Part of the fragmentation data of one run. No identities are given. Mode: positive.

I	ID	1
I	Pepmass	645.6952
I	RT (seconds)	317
#ProductMz, Relative
102.067, 12
124.079, 9
133.085, 57
144.075, 38
146.093, 6
155.099, 7
166.089, 23
177.112, 29
178.116, 8
188.103, 11
210.113, 8
221.137, 17
232.128, 6
375.206, 7
643.352, 15
643.690, 12
644.029, 10
645.696, 100
//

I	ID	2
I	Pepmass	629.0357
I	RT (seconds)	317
#ProductMz, Relative
102.066, 21
124.080, 19
133.085, 100
134.089, 9
144.075, 67
146.092, 11
166.090, 34
168.108, 11
177.113, 48
188.104, 32
210.116, 27
221.139, 30
232.128, 15
254.137, 8
523.256, 9
569.306, 8
611.323, 9
625.351, 9
//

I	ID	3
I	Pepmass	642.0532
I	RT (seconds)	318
#ProductMz, Relative
102.065, 15
124.080, 27
133.085, 100
139.033, 16
144.075, 77
146.093, 21
155.098, 29
166.089, 51
168.101, 14
177.112, 81
178.114, 15
188.101, 32
210.119, 18
221.139, 26
233.066, 13
243.114, 11
375.200, 11
437.236, 21
//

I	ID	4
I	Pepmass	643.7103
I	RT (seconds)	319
#ProductMz, Relative
102.066, 48
124.081, 28
133.085, 100
144.077, 86
166.089, 71
177.112, 84
178.115, 26
188.101, 84
210.113, 26
221.135, 35
265.171, 23
309.192, 18
349.187, 17
//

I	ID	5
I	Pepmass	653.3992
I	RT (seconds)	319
#ProductMz, Relative
102.066, 12
117.089, 3
124.078, 14
133.085, 28
144.076, 11
146.092, 8
155.098, 10
166.088, 8
175.091, 4
177.110, 22
188.100, 5
221.138, 12
232.128, 4
393.206, 3
436.214, 3
630.674, 4
651.371, 6
653.407, 100
//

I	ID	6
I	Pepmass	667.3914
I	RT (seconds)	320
#ProductMz, Relative
102.066, 8
124.079, 8
133.085, 21
144.074, 8
146.090, 5
155.098, 9
166.092, 6
177.113, 17
188.102, 6
221.140, 11
233.074, 6
254.143, 5
265.162, 5
416.215, 5
595.375, 5
609.378, 7
645.693, 5
667.388, 100
//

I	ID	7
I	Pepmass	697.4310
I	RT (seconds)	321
#ProductMz, Relative
102.066, 4
124.080, 4
133.085, 18
144.077, 4
155.098, 3
166.094, 5
177.111, 15
188.105, 3
210.117, 3
221.135, 5
232.129, 3
463.246, 3
695.396, 7
697.435, 100
//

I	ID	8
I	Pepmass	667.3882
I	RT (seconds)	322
#ProductMz, Relative
102.068, 4
124.079, 3
133.084, 9
146.091, 7
155.098, 4
166.085, 4
177.112, 10
188.103, 4
265.174, 3
595.368, 4
609.391, 4
645.363, 3
665.371, 3
667.388, 100
//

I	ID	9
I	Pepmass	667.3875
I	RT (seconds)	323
#ProductMz, Relative
133.086, 9
177.113, 8
609.378, 4
667.386, 100
//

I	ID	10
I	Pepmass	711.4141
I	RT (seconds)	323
#ProductMz, Relative
133.085, 11
144.076, 8
146.092, 5
177.110, 11
253.108, 5
639.393, 5
711.412, 100
//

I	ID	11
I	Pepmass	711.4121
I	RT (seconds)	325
#ProductMz, Relative
177.109, 5
639.405, 5
653.405, 6
711.412, 100
//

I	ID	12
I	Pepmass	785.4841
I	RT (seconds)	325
#ProductMz, Relative
783.425, 5
785.487, 100
//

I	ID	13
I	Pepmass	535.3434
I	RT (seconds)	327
#ProductMz, Relative
177.107, 5
535.345, 100
//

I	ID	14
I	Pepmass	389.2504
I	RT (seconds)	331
#ProductMz, Relative
149.020, 5
389.250, 100
//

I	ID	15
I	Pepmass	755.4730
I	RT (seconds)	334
#ProductMz, Relative
711.955, 4
755.474, 100
//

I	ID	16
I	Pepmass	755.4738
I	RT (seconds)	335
#ProductMz, Relative
713.942, 3
755.474, 100
//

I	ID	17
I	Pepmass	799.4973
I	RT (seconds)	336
#ProductMz, Relative
799.499, 100
//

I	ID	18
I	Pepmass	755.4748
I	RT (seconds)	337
#ProductMz, Relative
711.956, 3
755.473, 100
//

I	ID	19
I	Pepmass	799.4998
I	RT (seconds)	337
#ProductMz, Relative
799.500, 100
//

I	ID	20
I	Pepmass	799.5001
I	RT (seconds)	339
#ProductMz, Relative
799.499, 100
//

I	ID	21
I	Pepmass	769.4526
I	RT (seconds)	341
#ProductMz, Relative
769.455, 100
//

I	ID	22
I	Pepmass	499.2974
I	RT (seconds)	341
#ProductMz, Relative
496.285, 8
499.296, 100
//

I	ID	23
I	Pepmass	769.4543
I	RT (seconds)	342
#ProductMz, Relative
711.451, 6
767.428, 5
769.454, 100
//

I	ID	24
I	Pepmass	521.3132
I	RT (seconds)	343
#ProductMz, Relative
133.087, 6
519.311, 5
521.314, 100
//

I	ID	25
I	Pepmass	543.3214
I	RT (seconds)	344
#ProductMz, Relative
133.084, 10
395.487, 6
442.494, 6
498.491, 5
540.310, 9
543.323, 100
//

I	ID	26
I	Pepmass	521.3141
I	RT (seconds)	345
#ProductMz, Relative
144.075, 6
519.316, 6
521.314, 100
//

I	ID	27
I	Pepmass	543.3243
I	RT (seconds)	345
#ProductMz, Relative
150.967, 5
395.481, 5
424.475, 5
498.492, 6
543.324, 100
//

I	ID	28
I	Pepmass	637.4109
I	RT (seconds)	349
#ProductMz, Relative
637.413, 100
//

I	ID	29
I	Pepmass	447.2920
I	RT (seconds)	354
#ProductMz, Relative
445.288, 4
447.293, 100
//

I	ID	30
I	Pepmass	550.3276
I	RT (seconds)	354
#ProductMz, Relative
115.963, 9
117.960, 5
180.105, 8
321.933, 5
547.311, 8
550.330, 100
//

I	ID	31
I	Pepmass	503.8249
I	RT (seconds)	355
#ProductMz, Relative
117.052, 72
133.087, 62
147.100, 100
177.109, 68
501.270, 66
//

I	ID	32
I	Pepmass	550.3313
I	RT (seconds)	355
#ProductMz, Relative
115.962, 5
133.085, 5
147.101, 4
151.083, 5
547.322, 4
547.825, 4
548.333, 5
550.329, 100
//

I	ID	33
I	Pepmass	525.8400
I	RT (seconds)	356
#ProductMz, Relative
133.087, 100
147.100, 95
//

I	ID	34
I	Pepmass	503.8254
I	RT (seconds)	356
#ProductMz, Relative
133.086, 66
158.095, 62
191.130, 100
//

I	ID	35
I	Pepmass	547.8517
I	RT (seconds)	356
#ProductMz, Relative
133.086, 55
147.097, 100
158.090, 69
177.114, 62
509.299, 66
//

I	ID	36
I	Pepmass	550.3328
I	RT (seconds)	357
#ProductMz, Relative
115.959, 5
119.955, 4
547.335, 9
547.824, 6
550.333, 100
//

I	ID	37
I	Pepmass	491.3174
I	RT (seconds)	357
#ProductMz, Relative
103.036, 4
117.053, 6
133.085, 5
333.188, 4
462.286, 4
462.768, 4
491.317, 100
//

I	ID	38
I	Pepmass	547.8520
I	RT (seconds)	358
#ProductMz, Relative
117.960, 74
133.083, 100
151.084, 89
191.129, 68
257.132, 67
546.305, 77
//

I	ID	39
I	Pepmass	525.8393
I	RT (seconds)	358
#ProductMz, Relative
117.053, 72
133.085, 100
147.102, 64
161.080, 46
177.114, 49
524.279, 52
//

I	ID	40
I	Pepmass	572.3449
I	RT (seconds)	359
#ProductMz, Relative
117.960, 5
133.086, 8
145.120, 5
147.099, 7
520.314, 4
528.005, 4
572.345, 100
//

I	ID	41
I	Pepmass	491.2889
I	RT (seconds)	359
#ProductMz, Relative
133.085, 72
455.272, 100
455.777, 89
//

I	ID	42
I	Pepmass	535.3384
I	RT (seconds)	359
#ProductMz, Relative
117.053, 3
177.114, 3
207.010, 5
213.102, 4
499.305, 6
499.793, 3
500.307, 3
506.308, 4
535.343, 100
//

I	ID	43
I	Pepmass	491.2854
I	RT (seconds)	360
#ProductMz, Relative
117.051, 64
219.080, 52
462.280, 100
//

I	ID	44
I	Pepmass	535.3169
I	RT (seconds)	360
#ProductMz, Relative
103.036, 73
117.052, 72
133.086, 93
177.117, 77
499.303, 95
506.299, 100
//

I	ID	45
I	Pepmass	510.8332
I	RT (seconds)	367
#ProductMz, Relative
103.075, 42
133.087, 42
147.103, 100
191.123, 39
359.196, 42
//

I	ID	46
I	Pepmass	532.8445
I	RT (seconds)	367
#ProductMz, Relative
133.085, 87
147.100, 100
199.093, 92
//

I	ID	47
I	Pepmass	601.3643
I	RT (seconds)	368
#ProductMz, Relative
103.038, 6
147.100, 8
177.120, 6
180.108, 5
191.125, 5
543.315, 6
580.444, 7
581.420, 8
598.451, 8
599.446, 10
601.367, 100
//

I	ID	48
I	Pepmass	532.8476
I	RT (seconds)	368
#ProductMz, Relative
133.084, 76
147.102, 100
161.120, 70
//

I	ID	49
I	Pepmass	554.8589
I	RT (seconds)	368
#ProductMz, Relative
133.086, 84
147.104, 100
191.126, 50
316.279, 54
382.243, 48
536.415, 96
//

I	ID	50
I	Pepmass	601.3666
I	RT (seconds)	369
#ProductMz, Relative
133.086, 9
147.104, 8
180.106, 5
191.126, 5
316.288, 5
581.449, 5
598.453, 9
598.857, 4
599.454, 9
601.366, 100
//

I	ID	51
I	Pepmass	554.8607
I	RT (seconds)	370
#ProductMz, Relative
101.060, 81
133.085, 100
147.103, 59
158.095, 82
191.126, 72
235.153, 49
//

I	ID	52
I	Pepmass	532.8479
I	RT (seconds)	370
#ProductMz, Relative
117.055, 65
131.068, 56
133.084, 79
147.102, 76
177.115, 84
180.105, 100
503.300, 71
531.308, 78
//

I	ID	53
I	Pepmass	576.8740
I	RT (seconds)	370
#ProductMz, Relative
103.078, 76
133.085, 71
147.100, 69
177.110, 100
191.127, 95
//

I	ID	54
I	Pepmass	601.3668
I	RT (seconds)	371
#ProductMz, Relative
133.085, 15
158.091, 9
598.453, 12
601.365, 100
//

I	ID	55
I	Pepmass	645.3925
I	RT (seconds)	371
#ProductMz, Relative
133.084, 9
147.097, 6
151.084, 7
448.355, 5
493.385, 6
624.461, 19
625.472, 6
642.476, 29
643.477, 13
645.392, 100
//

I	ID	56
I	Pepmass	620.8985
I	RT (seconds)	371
#ProductMz, Relative
133.083, 100
191.131, 73
224.128, 71
549.358, 68
//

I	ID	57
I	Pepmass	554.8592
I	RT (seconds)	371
#ProductMz, Relative
117.055, 25
133.086, 46
177.112, 30
187.109, 38
191.125, 30
210.220, 90
228.234, 88
254.251, 29
536.418, 100
537.424, 28
//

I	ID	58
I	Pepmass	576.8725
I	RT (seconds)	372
#ProductMz, Relative
103.038, 59
133.085, 100
151.080, 69
575.296, 56
//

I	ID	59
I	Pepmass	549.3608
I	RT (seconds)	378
#ProductMz, Relative
115.959, 7
117.958, 5
133.086, 3
549.361, 100
//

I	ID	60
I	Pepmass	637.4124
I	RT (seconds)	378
#ProductMz, Relative
133.085, 9
637.410, 100
//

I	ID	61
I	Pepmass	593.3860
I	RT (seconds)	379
#ProductMz, Relative
133.085, 3
147.101, 4
177.112, 4
593.385, 100
//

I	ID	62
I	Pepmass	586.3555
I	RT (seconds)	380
#ProductMz, Relative
103.075, 4
133.086, 3
145.121, 3
172.108, 4
557.340, 5
583.848, 3
586.357, 100
//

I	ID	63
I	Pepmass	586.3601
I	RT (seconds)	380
#ProductMz, Relative
103.072, 3
133.085, 4
147.102, 6
159.138, 5
191.128, 2
583.336, 4
586.359, 100
//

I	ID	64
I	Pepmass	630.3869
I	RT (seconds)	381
#ProductMz, Relative
102.063, 3
133.085, 7
145.119, 5
147.102, 3
151.084, 4
158.090, 5
159.135, 3
191.126, 7
315.174, 3
630.385, 100
//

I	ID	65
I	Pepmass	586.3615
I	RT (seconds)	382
#ProductMz, Relative
133.086, 5
147.100, 3
158.092, 3
177.112, 4
191.130, 4
479.279, 4
586.359, 100
//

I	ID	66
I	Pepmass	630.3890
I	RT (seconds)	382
#ProductMz, Relative
133.084, 13
147.102, 8
158.092, 4
191.123, 4
628.879, 4
630.386, 100
//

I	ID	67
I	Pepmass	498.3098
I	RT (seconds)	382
#ProductMz, Relative
103.037, 5
103.076, 8
133.085, 9
191.121, 7
430.349, 7
435.254, 6
495.795, 6
498.308, 100
//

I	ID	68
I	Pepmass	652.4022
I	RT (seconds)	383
#ProductMz, Relative
133.086, 8
147.104, 3
158.090, 7
180.106, 3
191.129, 4
649.413, 14
649.880, 6
650.413, 7
652.399, 100
//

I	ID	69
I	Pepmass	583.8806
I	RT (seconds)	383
#ProductMz, Relative
103.038, 47
133.083, 100
147.102, 65
180.107, 52
191.130, 76
//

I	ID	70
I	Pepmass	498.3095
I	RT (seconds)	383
#ProductMz, Relative
133.085, 10
147.105, 6
342.299, 8
359.207, 5
391.226, 6
495.807, 11
498.307, 100
//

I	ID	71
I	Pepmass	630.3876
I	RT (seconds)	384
#ProductMz, Relative
103.073, 5
133.086, 9
147.100, 5
177.110, 9
628.385, 6
630.386, 100
//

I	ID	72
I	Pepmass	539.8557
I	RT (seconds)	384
#ProductMz, Relative
133.084, 76
147.101, 100
191.125, 85
249.162, 91
442.489, 70
//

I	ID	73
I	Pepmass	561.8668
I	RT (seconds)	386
#ProductMz, Relative
133.084, 60
177.109, 76
227.131, 68
559.991, 71
560.322, 100
//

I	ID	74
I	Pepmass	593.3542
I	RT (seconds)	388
#ProductMz, Relative
103.037, 8
564.850, 6
591.359, 10
593.355, 100
//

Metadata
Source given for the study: Homo sapiens
Acquired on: maXis
Preparation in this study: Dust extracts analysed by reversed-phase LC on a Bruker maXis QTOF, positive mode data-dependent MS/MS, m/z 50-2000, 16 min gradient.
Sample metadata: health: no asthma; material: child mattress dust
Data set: Mattress Dust
